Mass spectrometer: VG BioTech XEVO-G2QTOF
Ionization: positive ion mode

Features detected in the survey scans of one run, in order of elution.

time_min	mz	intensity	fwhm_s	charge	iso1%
8.02	223.983	1.6e2	3	-	-
8.02	279.231	1.6e2	2	-	-
8.02	153.126	2.4e2	1	-	-
8.02	131.532	1.4e2	2	-	-
8.02	149.931	1.3e2	3	-	-
8.02	527.183	1.2e2	2	-	-
8.03	213.186	2.3e2	3	-	-
8.03	295.224	2.1e2	1	-	-
8.04	91.500	1.8e2	1	-	-
8.04	147.073	1.1e2	2	-	-
8.04	284.917	1.2e2	2	-	-
8.04	188.959	1.1e2	2	-	-
8.04	227.200	1.2e2	9	-	-
8.04	250.133	1.1e2	3	-	-
8.05	163.041	2.9e2	1	-	-
8.05	110.019	3.5e2	2	-	-
8.05	224.162	2.2e2	5	-	-
8.07	163.037	3.4e2	2	-	-
8.07	251.203	2.4e2	5	-	-
8.07	140.995	1.6e2	2	-	-
8.07	492.234	1.4e2	2	-	-
8.07	121.060	1.1e2	3	-	-
8.07	130.964	1.7e2	2	-	-
8.07	449.101	1.2e2	2	-	-
8.08	186.977	2.1e2	2	-	-
8.08	163.043	1.8e2	1	-	-
8.08	223.994	1.1e2	2	-	-
8.08	492.246	2.3e2	5	-	-
8.08	153.129	1.6e2	2	-	-
8.08	169.974	1.6e2	2	-	-
8.09	129.127	2.3e2	5	-	-
8.09	279.233	1.6e2	3	-	-
8.09	307.167	1.2e2	2	-	-
8.09	491.237	3.5e2	6	-	-
8.09	188.958	1.6e2	1	-	-
8.09	171.142	1.4e2	3	-	-
8.09	186.981	3.0e2	6	-	-
8.09	224.167	2.3e2	2	-	-
8.09	142.125	1.2e2	2	-	-
8.09	195.993	1.2e2	4	-	-
8.10	156.989	2.2e2	1	-	-
8.10	554.314	1.6e2	3	-	-
8.10	176.093	1.8e2	2	-	-
8.11	281.242	2.9e2	5	-	-
8.11	142.121	2.2e2	4	-	-
8.11	547.221	1.9e2	4	-	-
8.11	113.015	1.2e2	4	-	-
8.11	295.228	2.8e2	7	-	-
8.11	156.991	1.9e2	4	-	-
8.12	184.990	2.1e2	3	-	-
8.12	158.988	1.4e2	4	-	-
8.14	90.505	5.2e2	6	-	-
8.14	130.052	2.0e2	2	-	-
8.14	171.149	1.9e2	2	-	-
8.14	113.101	1.4e2	4	-	-
8.14	94.045	1.4e2	3	-	-
8.15	224.163	3.2e2	3	-	-
8.15	184.986	4.7e2	3	-	-
8.15	121.063	2.4e2	1	-	-
8.15	126.973	1.3e2	1	-	-
8.15	432.216	1.2e2	1	-	-
8.15	209.189	1.2e2	3	-	-
8.16	223.988	3.4e2	1	-	-
8.16	153.127	1.4e2	5	-	-
8.16	149.933	1.2e2	1	-	-
8.17	147.930	1.6e2	6	-	-
8.17	195.997	1.2e2	1	-	-
8.17	251.204	1.6e2	2	-	-
8.17	128.106	1.3e2	2	-	-
8.17	151.038	1.2e2	1	-	-
8.18	113.016	2.5e2	6	-	-
8.18	182.964	1.5e2	4	-	-
8.18	224.164	3.0e2	2	-	-
8.18	509.178	1.8e2	3	-	-
8.18	131.533	1.3e2	7	-	-
8.19	112.519	2.0e2	2	-	-
8.19	648.208	1.8e2	2	1	39
8.19	326.242	1.4e2	1	-	-
8.19	156.988	1.2e2	3	-	-
8.19	190.957	1.6e2	4	-	-
8.19	171.148	1.5e2	1	-	-
8.19	163.036	3.4e2	4	-	-
8.19	158.963	3.0e2	2	-	-
8.19	213.181	1.4e2	1	-	-
8.20	233.190	2.4e2	3	-	-
8.20	111.523	2.0e2	2	-	-
8.20	525.252	1.6e2	3	-	-
8.20	188.961	1.4e2	6	-	-
8.20	325.236	5.3e2	3	-	-
8.20	250.132	1.3e2	2	-	-
8.20	160.095	1.1e2	4	-	-
8.21	279.228	1.7e2	3	-	-
8.21	147.930	1.3e2	1	-	-
8.21	381.080	1.3e2	3	-	-
8.21	158.957	2.4e2	1	-	-
8.21	251.149	1.2e2	2	-	-
8.21	140.997	1.9e2	2	-	-
8.21	199.171	1.6e2	2	-	-
8.22	467.236	1.6e2	4	-	-
8.22	149.133	1.2e2	1	-	-
8.22	171.151	1.3e2	2	-	-
8.22	138.089	1.3e2	1	-	-
8.23	565.223	1.3e2	2	-	-
8.23	176.089	1.3e2	3	-	-
8.23	171.142	1.2e2	2	-	-
8.23	165.984	1.2e2	4	-	-
8.23	279.231	4.1e2	3	-	-
8.23	130.049	2.0e2	5	-	-
8.23	169.979	1.5e2	3	-	-
8.24	111.520	3.8e2	10	-	-
8.25	223.989	1.9e2	4	-	-
8.25	648.223	1.7e2	3	-	-
8.25	109.522	1.1e2	1	-	-
8.25	163.039	2.8e2	3	-	-
8.25	281.254	2.3e2	2	-	-
8.25	158.002	1.4e2	2	-	-
8.25	227.199	1.4e2	6	-	-
8.25	131.534	1.2e2	3	-	-
8.26	297.235	1.5e2	5	-	-
8.26	149.930	1.9e2	7	-	-
8.26	160.092	1.3e2	1	-	-
8.27	224.163	3.6e2	6	-	-
8.27	153.127	2.1e2	2	-	-
8.27	163.047	1.2e2	2	-	-
8.28	131.531	2.0e2	2	-	-
8.28	293.209	1.1e2	7	-	-
8.28	91.502	2.5e2	3	-	-
8.28	113.020	1.4e2	3	-	-
8.29	281.243	3.6e2	4	-	-
8.29	111.115	2.1e2	5	-	-
8.29	186.985	2.0e2	1	-	-
8.29	176.089	1.4e2	4	-	-
8.29	251.200	1.7e2	3	-	-
8.29	130.963	1.1e2	6	-	-
8.29	199.174	1.8e2	4	-	-
8.29	449.109	1.5e2	5	-	-
8.29	69.069	1.2e2	3	-	-
8.32	90.506	3.5e2	5	-	-
8.32	142.122	1.7e2	4	-	-
8.32	171.147	1.4e2	4	-	-
8.32	295.231	1.9e2	6	-	-
8.32	102.036	1.3e2	4	-	-
8.32	355.096	1.2e2	4	-	-
8.33	111.520	3.0e2	7	-	-
8.33	142.989	1.6e2	3	-	-
8.33	223.985	1.4e2	3	-	-
8.33	158.961	3.9e2	5	-	-
8.33	295.226	2.1e2	3	-	-
8.33	109.100	1.4e2	1	-	-
8.34	188.956	2.3e2	2	-	-
8.34	297.245	2.1e2	2	-	-
8.34	199.170	1.9e2	1	-	-
8.34	169.977	1.8e2	3	-	-
8.34	112.518	2.3e2	4	-	-
8.34	121.064	2.3e2	5	-	-
8.34	251.165	1.9e2	2	-	-
8.34	138.054	1.1e2	5	-	-
8.35	351.195	2.5e2	4	-	-
8.36	281.245	3.5e2	4	-	-
8.36	153.131	1.8e2	2	-	-
8.36	147.075	1.2e2	2	-	-
8.36	91.503	2.2e2	5	-	-
8.36	182.986	1.3e2	5	-	-
8.36	443.318	1.3e2	2	-	-
8.36	368.146	2.4e2	2	1	35
8.36	227.203	1.2e2	3	-	-
8.37	186.979	2.4e2	3	-	-
8.37	335.255	2.3e2	1	-	-
8.37	94.045	1.7e2	2	-	-
8.37	190.955	1.6e2	2	-	-
8.37	659.367	1.4e2	1	-	-
8.37	160.096	1.4e2	4	-	-
8.37	261.221	3.0e2	4	-	-
8.37	147.931	1.6e2	2	-	-
8.37	195.992	1.6e2	4	-	-
8.37	140.995	1.4e2	6	-	-
8.38	297.241	3.0e2	7	-	-
8.38	715.341	2.1e2	4	-	-
8.38	142.122	1.5e2	4	-	-
8.38	147.936	1.1e2	2	-	-
8.38	367.152	4.0e2	2	2	54
8.38	224.165	3.7e2	1	-	-
8.38	497.311	3.5e2	3	-	-
8.39	251.143	4.7e2	2	-	-
8.39	335.204	1.8e2	1	-	-
8.39	350.173	1.7e2	3	-	-
8.39	148.058	1.6e2	2	-	-
8.40	110.019	2.4e2	2	-	-
8.40	148.061	1.9e2	4	-	-
8.40	199.164	1.1e2	2	-	-
8.40	131.533	1.7e2	8	-	-
8.40	182.960	1.2e2	2	-	-
8.40	694.399	1.1e2	2	-	-
8.41	497.321	1.3e2	3	-	-
8.41	367.147	3.4e2	2	-	-
8.41	188.959	2.3e2	1	-	-
8.41	648.212	2.1e2	4	-	-
8.41	102.033	1.3e2	2	-	-
8.41	199.174	1.2e2	2	-	-
8.42	224.161	2.4e2	1	-	-
